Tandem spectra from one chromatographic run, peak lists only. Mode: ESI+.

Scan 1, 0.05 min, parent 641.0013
```
602.0239 ... 100
198.8355 ... 27
318.4925 ... 21
603.0179 ... 19
```

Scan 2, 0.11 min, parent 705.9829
```
644.0103 ... 100
705.9827 ... 24
602.0219 ... 17
645.0128 ... 12
622.0294 ... 10
685.9607 ... 8
582.0117 ... 8
```

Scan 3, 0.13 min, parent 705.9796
```
644.0084 ... 100
705.9766 ... 33
602.0291 ... 21
645.0162 ... 14
622.0217 ... 8
135.0024 ... 6
582.0276 ... 5
```

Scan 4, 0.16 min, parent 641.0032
```
602.0181 ... 100
```

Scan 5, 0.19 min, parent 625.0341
```
622.0285 ... 100
623.0317 ... 18
540.0062 ... 12
477.9890 ... 4
558.0168 ... 4
475.9943 ... 3
393.9709 ... 2
455.9875 ... 2
415.9731 ... 2
413.9755 ... 1
541.0084 ... 1
331.9540 ... 1
```

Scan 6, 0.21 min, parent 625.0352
```
622.0283 ... 100
623.0316 ... 17
540.0059 ... 11
477.9891 ... 4
558.0149 ... 4
393.9719 ... 3
475.9928 ... 2
455.9875 ... 2
541.0082 ... 2
413.9769 ... 2
415.9732 ... 1
331.9538 ... 1
```

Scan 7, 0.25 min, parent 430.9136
```
365.1059 ... 100
203.0526 ... 42
185.0418 ... 17
366.1083 ... 9
204.0564 ... 3
177.0142 ... 1
267.0461 ... 1
367.1118 ... 1
```

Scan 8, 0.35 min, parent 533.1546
```
200.0437 ... 100
191.0391 ... 75
281.0699 ... 69
272.0640 ... 33
261.0276 ... 22
209.0508 ... 21
182.0338 ... 21
279.0362 ... 20
362.0951 ... 17
441.0886 ... 16
219.0181 ... 14
321.0507 ... 14
381.0739 ... 11
145.0487 ... 9
263.0593 ... 9
127.0393 ... 9
365.1050 ... 9
249.0278 ... 8
```

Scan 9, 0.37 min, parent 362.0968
```
203.0525 ... 100
185.0421 ... 24
127.0387 ... 10
191.0393 ... 6
145.0489 ... 6
261.0303 ... 5
85.0295 ... 5
158.9955 ... 5
219.0170 ... 4
204.0563 ... 4
201.0072 ... 3
182.9949 ... 3
182.0323 ... 3
279.0368 ... 2
177.0072 ... 2
115.0387 ... 2
97.0287 ... 2
136.0756 ... 2
```

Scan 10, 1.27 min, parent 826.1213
```
622.0278 ... 100
188.0711 ... 29
623.0358 ... 16
205.0961 ... 15
203.0515 ... 14
644.0137 ... 8
189.0754 ... 5
146.0620 ... 3
135.0020 ... 3
645.0096 ... 2
```

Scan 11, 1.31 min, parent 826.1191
```
622.0275 ... 100
188.0705 ... 37
203.0530 ... 19
205.0961 ... 13
623.0353 ... 11
644.0140 ... 6
189.0706 ... 4
540.0015 ... 4
146.0578 ... 3
624.0294 ... 2
206.0968 ... 2
645.0087 ... 2
```

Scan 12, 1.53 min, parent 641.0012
```
602.0244 ... 100
```

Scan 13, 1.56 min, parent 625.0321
```
622.0291 ... 100
623.0312 ... 17
540.0059 ... 11
477.9901 ... 4
558.0161 ... 3
475.9947 ... 2
393.9711 ... 2
455.9879 ... 2
415.9724 ... 2
413.9765 ... 2
541.0100 ... 1
331.9545 ... 1
```

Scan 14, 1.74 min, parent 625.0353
```
622.0287 ... 100
623.0317 ... 18
540.0060 ... 12
477.9895 ... 4
558.0174 ... 4
475.9948 ... 3
393.9722 ... 3
455.9868 ... 2
413.9774 ... 2
541.0112 ... 2
415.9724 ... 1
331.9550 ... 1
351.9605 ... 1
```

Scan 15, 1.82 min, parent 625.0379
```
622.0288 ... 100
623.0318 ... 18
540.0066 ... 12
477.9897 ... 4
558.0172 ... 4
475.9937 ... 2
455.9877 ... 2
393.9716 ... 2
415.9734 ... 2
541.0071 ... 2
413.9777 ... 1
331.9534 ... 1
```

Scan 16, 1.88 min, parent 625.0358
```
622.0289 ... 100
623.0319 ... 18
540.0067 ... 11
477.9900 ... 4
558.0165 ... 4
393.9720 ... 3
475.9936 ... 2
455.9858 ... 2
541.0092 ... 2
415.9731 ... 2
413.9764 ... 2
331.9536 ... 1
```

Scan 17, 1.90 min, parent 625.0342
```
622.0291 ... 100
623.0315 ... 17
540.0063 ... 11
477.9895 ... 4
558.0162 ... 3
393.9710 ... 2
475.9939 ... 2
455.9886 ... 2
415.9722 ... 2
413.9764 ... 1
541.0099 ... 1
331.9546 ... 1
```

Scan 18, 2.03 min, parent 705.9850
```
644.0103 ... 100
705.9857 ... 34
602.0245 ... 17
603.0306 ... 6
645.0097 ... 4
```

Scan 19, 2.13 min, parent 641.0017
```
602.0244 ... 100
622.0415 ... 33
```

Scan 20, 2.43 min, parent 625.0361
```
622.0287 ... 100
623.0316 ... 18
540.0061 ... 11
477.9890 ... 4
558.0175 ... 4
393.9702 ... 3
475.9948 ... 3
455.9887 ... 2
413.9777 ... 2
415.9725 ... 2
541.0081 ... 2
331.9552 ... 1
```

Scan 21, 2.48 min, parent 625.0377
```
622.0287 ... 100
623.0316 ... 17
540.0057 ... 11
477.9886 ... 4
558.0173 ... 3
393.9704 ... 3
475.9942 ... 2
455.9881 ... 2
413.9761 ... 2
541.0078 ... 1
415.9733 ... 1
331.9538 ... 1
```

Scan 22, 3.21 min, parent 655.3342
```
655.3315 ... 100
265.0880 ... 21
464.2527 ... 16
493.2761 ... 15
494.2844 ... 12
263.1759 ... 11
266.0887 ... 7
291.1628 ... 6
626.3104 ... 6
135.0000 ... 6
638.3195 ... 5
622.0270 ... 5
229.1997 ... 4
```

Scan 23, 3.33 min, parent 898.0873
```
277.0673 ... 100
644.0099 ... 22
278.0733 ... 15
135.0014 ... 8
622.0399 ... 5
```

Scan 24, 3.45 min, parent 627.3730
```
624.0331 ... 100
625.0352 ... 21
542.0137 ... 13
217.1183 ... 13
627.3724 ... 9
623.0279 ... 8
197.1259 ... 6
312.1942 ... 6
411.2582 ... 6
169.1320 ... 5
477.9944 ... 5
211.1428 ... 5
318.1639 ... 5
183.1523 ... 4
292.2021 ... 4
313.1993 ... 4
199.1051 ... 3
311.2078 ... 3
```

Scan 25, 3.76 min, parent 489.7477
```
265.0860 ... 100
229.2024 ... 41
251.0725 ... 31
155.1187 ... 29
322.1427 ... 17
266.0913 ... 15
450.2375 ... 14
187.1093 ... 13
382.7032 ... 12
100.0513 ... 12
419.2006 ... 11
464.2579 ... 10
205.1175 ... 10
214.1917 ... 9
119.0479 ... 8
348.1566 ... 8
212.1734 ... 8
157.1326 ... 7
```

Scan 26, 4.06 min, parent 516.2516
```
204.1022 ... 100
147.0443 ... 48
421.2114 ... 43
109.0280 ... 40
218.1175 ... 25
275.1764 ... 21
272.1031 ... 16
205.1034 ... 13
422.2165 ... 8
276.1803 ... 8
258.0917 ... 7
243.0528 ... 6
273.1110 ... 5
219.1208 ... 5
127.0378 ... 5
325.1070 ... 5
162.0550 ... 5
380.1248 ... 3
```

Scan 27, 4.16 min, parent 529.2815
```
204.1020 ... 100
421.2130 ... 66
147.0434 ... 60
275.1751 ... 25
422.2125 ... 19
218.1172 ... 17
205.1041 ... 14
529.2807 ... 12
258.1450 ... 6
162.0543 ... 5
219.1200 ... 5
233.1296 ... 4
148.0442 ... 4
119.0520 ... 3
177.0559 ... 3
234.1106 ... 3
130.0672 ... 3
```

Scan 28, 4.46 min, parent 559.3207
```
557.3107 ... 100
204.1026 ... 34
185.1648 ... 29
86.0960 ... 13
244.0921 ... 12
228.1371 ... 12
421.2149 ... 11
147.0436 ... 9
322.1864 ... 8
213.1597 ... 8
435.2738 ... 7
218.1175 ... 6
559.3151 ... 6
275.1743 ... 6
217.1342 ... 5
399.2829 ... 5
207.0650 ... 5
136.0768 ... 5
```

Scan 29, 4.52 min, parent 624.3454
```
622.0286 ... 100
540.0060 ... 11
477.9894 ... 4
558.0167 ... 4
393.9709 ... 2
455.9872 ... 2
475.9938 ... 2
413.9760 ... 2
415.9720 ... 2
541.0081 ... 1
331.9538 ... 1
```

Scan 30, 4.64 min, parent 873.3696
```
463.1849 ... 100
433.1732 ... 36
464.1864 ... 32
434.1758 ... 14
174.0545 ... 6
465.1967 ... 4
162.0539 ... 3
134.9983 ... 2
318.0952 ... 2
334.0927 ... 2
435.1805 ... 2
146.0604 ... 2
```

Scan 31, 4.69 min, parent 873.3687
```
463.1843 ... 100
433.1738 ... 88
464.1854 ... 35
434.1764 ... 21
465.1902 ... 5
435.1737 ... 4
497.1616 ... 4
```

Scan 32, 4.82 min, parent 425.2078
```
177.0534 ... 100
147.0440 ... 44
145.0270 ... 30
178.0582 ... 15
279.1716 ... 12
249.1621 ... 12
146.0341 ... 5
149.0587 ... 5
117.0386 ... 4
232.1354 ... 4
140.0693 ... 4
```

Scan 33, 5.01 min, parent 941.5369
```
292.1298 ... 100
941.5342 ... 77
421.1721 ... 76
136.0749 ... 59
181.0972 ... 33
441.3077 ... 33
275.1018 ... 28
231.1685 ... 25
169.1327 ... 24
197.1291 ... 24
422.1777 ... 18
258.1089 ... 18
183.1476 ... 17
730.3766 ... 17
826.4548 ... 16
293.1290 ... 15
883.0002 ... 14
731.4537 ... 14
```

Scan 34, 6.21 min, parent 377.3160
```
377.3175 ... 100
375.2983 ... 10
360.3034 ... 3
```

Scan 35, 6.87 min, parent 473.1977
```
337.2743 ... 100
306.2778 ... 27
473.1942 ... 13
109.1005 ... 8
95.0856 ... 7
155.0100 ... 7
81.0715 ... 6
455.1854 ... 6
161.1334 ... 6
133.0999 ... 5
263.2340 ... 5
98.9864 ... 4
93.0700 ... 4
147.1155 ... 4
83.0868 ... 4
105.0704 ... 4
149.1302 ... 3
154.9404 ... 3
```

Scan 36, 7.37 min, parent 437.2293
```
437.2309 ... 100
337.1776 ... 19
338.1794 ... 6
393.2453 ... 3
394.2411 ... 3
351.1844 ... 3
98.9850 ... 3
337.2778 ... 2
181.0810 ... 2
```

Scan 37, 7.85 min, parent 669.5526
```
346.2722 ... 100
184.0728 ... 91
347.2748 ... 37
622.0223 ... 4
```

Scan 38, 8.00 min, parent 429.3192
```
429.3194 ... 100
311.2953 ... 12
```

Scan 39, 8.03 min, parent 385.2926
```
385.2925 ... 100
324.3285 ... 14
325.3305 ... 9
297.2801 ... 8
224.9030 ... 5
```

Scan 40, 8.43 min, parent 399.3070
```
311.2947 ... 100
399.3083 ... 40
312.2988 ... 14
135.0046 ... 5
```

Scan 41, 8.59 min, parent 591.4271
```
411.3647 ... 100
412.3640 ... 44
589.4318 ... 21
429.3752 ... 6
109.1019 ... 5
80.9462 ... 5
81.0704 ... 4
353.2648 ... 4
413.3671 ... 4
177.1663 ... 3
```

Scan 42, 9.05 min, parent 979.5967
```
979.5986 ... 100
683.3612 ... 4
337.2766 ... 2
699.3508 ... 2
977.5827 ... 1
339.2818 ... 1
282.2785 ... 1
```

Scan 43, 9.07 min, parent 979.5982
```
979.5974 ... 100
699.3580 ... 4
683.3616 ... 2
603.5359 ... 2
701.3781 ... 2
184.0751 ... 2
976.5659 ... 2
123.0388 ... 2
```

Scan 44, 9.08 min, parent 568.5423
```
568.5434 ... 100
170.1538 ... 79
171.1570 ... 8
566.6206 ... 8
456.4546 ... 5
382.3664 ... 5
184.1696 ... 4
551.5306 ... 3
383.3715 ... 3
565.6215 ... 3
552.5370 ... 3
226.9499 ... 3
311.2946 ... 2
123.0396 ... 2
439.4318 ... 2
241.2249 ... 2
```

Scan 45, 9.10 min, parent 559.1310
```
559.1308 ... 100
301.0604 ... 4
```

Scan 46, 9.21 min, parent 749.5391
```
749.5392 ... 100
184.0737 ... 19
313.2725 ... 3
185.0778 ... 2
333.2393 ... 2
747.4056 ... 2
293.2066 ... 1
577.5239 ... 1
```

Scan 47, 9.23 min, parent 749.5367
```
749.5394 ... 100
184.0740 ... 25
605.4692 ... 3
163.0371 ... 2
146.9809 ... 2
558.0183 ... 2
226.9477 ... 2
```

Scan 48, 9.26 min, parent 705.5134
```
705.5137 ... 100
184.0730 ... 38
124.9986 ... 2
185.0788 ... 2
226.9527 ... 2
383.2046 ... 1
509.2704 ... 1
```

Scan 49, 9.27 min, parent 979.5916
```
979.5945 ... 100
977.5783 ... 87
226.9515 ... 5
353.2726 ... 4
```

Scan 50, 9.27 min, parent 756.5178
```
184.0734 ... 100
597.4885 ... 56
598.4907 ... 19
599.4988 ... 6
243.2079 ... 4
124.9985 ... 4
335.2614 ... 4
341.3033 ... 4
262.2258 ... 4
317.2462 ... 3
306.2803 ... 3
133.1018 ... 3
93.0709 ... 3
```

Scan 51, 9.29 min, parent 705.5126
```
705.5134 ... 100
184.0739 ... 81
185.0809 ... 4
703.5652 ... 3
98.9840 ... 3
134.9984 ... 2
226.9512 ... 2
381.2935 ... 2
```

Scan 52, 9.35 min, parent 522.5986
```
522.5974 ... 100
184.0721 ... 10
298.3463 ... 5
181.0833 ... 3
132.9856 ... 3
123.0466 ... 3
```

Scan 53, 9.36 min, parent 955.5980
```
955.5967 ... 100
613.4790 ... 9
351.2531 ... 3
277.2183 ... 3
699.3672 ... 2
614.4929 ... 2
700.3511 ... 2
314.2799 ... 2
337.2774 ... 2
837.6887 ... 1
179.1037 ... 1
793.5609 ... 1
```

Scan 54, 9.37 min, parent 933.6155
```
313.2743 ... 100
335.2565 ... 74
261.2209 ... 49
591.4966 ... 28
573.4891 ... 26
314.2768 ... 21
574.4902 ... 17
336.2625 ... 12
243.2084 ... 9
592.5070 ... 9
575.4938 ... 6
353.2680 ... 5
315.2785 ... 5
233.2267 ... 5
173.1317 ... 5
163.1484 ... 4
262.2234 ... 4
317.2509 ... 4
```

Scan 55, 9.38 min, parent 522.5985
```
522.5965 ... 100
184.0735 ... 10
124.9992 ... 4
270.3147 ... 3
184.8926 ... 3
209.0779 ... 3
```

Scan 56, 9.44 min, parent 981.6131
```
981.6136 ... 100
977.5758 ... 6
184.0708 ... 5
978.5728 ... 5
306.2788 ... 5
979.5781 ... 4
123.1156 ... 3
837.6713 ... 3
575.4957 ... 3
355.2934 ... 3
```

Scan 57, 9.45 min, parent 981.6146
```
981.6158 ... 100
810.5967 ... 6
979.5955 ... 5
699.3719 ... 4
340.2888 ... 4
977.5822 ... 4
978.5755 ... 4
```

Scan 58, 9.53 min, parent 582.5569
```
184.1691 ... 100
582.5572 ... 97
579.6677 ... 15
558.0168 ... 9
185.1700 ... 9
382.3667 ... 8
171.1220 ... 5
197.1338 ... 5
580.6805 ... 5
145.0987 ... 5
579.5223 ... 5
580.5502 ... 5
580.6082 ... 5
579.3478 ... 5
139.0722 ... 4
```

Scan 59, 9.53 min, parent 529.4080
```
529.4083 ... 100
184.8865 ... 7
```

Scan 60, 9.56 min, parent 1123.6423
```
1123.6370 ... 100
843.3886 ... 2
845.4111 ... 2
1064.6857 ... 2
1062.6577 ... 2
```

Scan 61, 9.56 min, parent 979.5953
```
979.5972 ... 100
699.3515 ... 5
577.5145 ... 2
184.0691 ... 2
837.6757 ... 2
```

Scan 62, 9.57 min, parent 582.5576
```
582.5561 ... 100
184.1690 ... 78
185.1741 ... 13
579.6610 ... 11
580.6104 ... 7
181.0807 ... 6
255.2312 ... 6
171.1144 ... 6
580.6743 ... 6
127.1135 ... 6
382.3706 ... 6
209.1316 ... 5
159.1169 ... 5
565.5264 ... 5
295.1154 ... 5
184.0714 ... 5
```

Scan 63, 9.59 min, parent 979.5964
```
979.5974 ... 100
699.3446 ... 5
683.3654 ... 5
837.6880 ... 4
```

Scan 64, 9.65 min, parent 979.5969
```
979.5964 ... 100
699.3617 ... 4
700.3511 ... 2
603.5402 ... 1
204.0883 ... 1
184.0709 ... 1
810.5916 ... 1
140.0676 ... 1
181.0843 ... 1
```

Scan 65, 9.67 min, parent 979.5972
```
979.5975 ... 100
699.3538 ... 6
977.5804 ... 3
184.0747 ... 3
976.5752 ... 3
817.5369 ... 3
837.6858 ... 2
282.2855 ... 2
```

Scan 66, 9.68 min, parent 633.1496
```
633.1502 ... 100
357.0664 ... 8
356.0677 ... 6
631.4824 ... 3
631.4390 ... 3
355.0691 ... 3
123.0425 ... 3
283.2650 ... 2
358.0711 ... 2
631.3369 ... 2
261.2188 ... 2
225.0603 ... 2
300.0627 ... 2
150.0413 ... 2
283.0466 ... 2
223.0610 ... 2
211.0927 ... 2
163.0719 ... 2
```

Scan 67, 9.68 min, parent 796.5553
```
184.0726 ... 100
337.2729 ... 43
335.2570 ... 28
261.2220 ... 17
615.4984 ... 15
338.2765 ... 14
243.2117 ... 10
597.4900 ... 7
796.5502 ... 6
616.5037 ... 6
262.2234 ... 5
263.2344 ... 5
121.1003 ... 5
353.2607 ... 4
336.2601 ... 4
149.1316 ... 4
264.2717 ... 4
109.1015 ... 4
```

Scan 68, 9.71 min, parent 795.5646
```
184.0729 ... 100
335.2583 ... 13
185.0752 ... 11
613.4753 ... 9
337.2751 ... 8
261.2212 ... 5
737.4692 ... 5
264.2692 ... 5
615.4940 ... 5
614.4856 ... 5
336.2638 ... 4
597.4867 ... 4
607.5623 ... 4
599.4324 ... 3
243.2133 ... 3
616.5094 ... 3
149.1292 ... 3
606.5515 ... 3
```

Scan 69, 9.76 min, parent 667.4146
```
599.4297 ... 100
600.4343 ... 52
311.2931 ... 30
621.4078 ... 19
601.4347 ... 12
312.2999 ... 8
283.2631 ... 7
665.4547 ... 7
339.3173 ... 5
664.5032 ... 5
622.4037 ... 4
```

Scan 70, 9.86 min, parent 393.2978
```
393.2975 ... 100
149.0211 ... 18
281.1713 ... 7
184.0741 ... 5
391.2130 ... 5
```

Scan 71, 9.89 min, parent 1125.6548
```
1125.6548 ... 100
845.4095 ... 3
846.4131 ... 1
```

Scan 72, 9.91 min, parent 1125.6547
```
1125.6564 ... 100
845.4140 ... 4
846.4162 ... 1
```

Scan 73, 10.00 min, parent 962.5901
```
962.5889 ... 100
681.3454 ... 9
683.3608 ... 7
682.3502 ... 3
684.3624 ... 2
799.5320 ... 2
```

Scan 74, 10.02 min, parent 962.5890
```
962.5891 ... 100
683.3601 ... 9
681.3467 ... 9
682.3526 ... 4
684.3633 ... 3
799.5309 ... 1
347.0941 ... 1
261.2211 ... 1
```

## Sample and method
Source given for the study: food metagenome
Mass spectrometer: maXis
Preparation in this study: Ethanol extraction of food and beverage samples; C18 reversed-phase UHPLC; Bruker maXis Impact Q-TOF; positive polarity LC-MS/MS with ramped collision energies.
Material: food and beverage
Extract: ethanol
Method: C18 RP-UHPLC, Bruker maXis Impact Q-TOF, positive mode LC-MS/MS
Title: Global Foodomics dataset 3500
Repository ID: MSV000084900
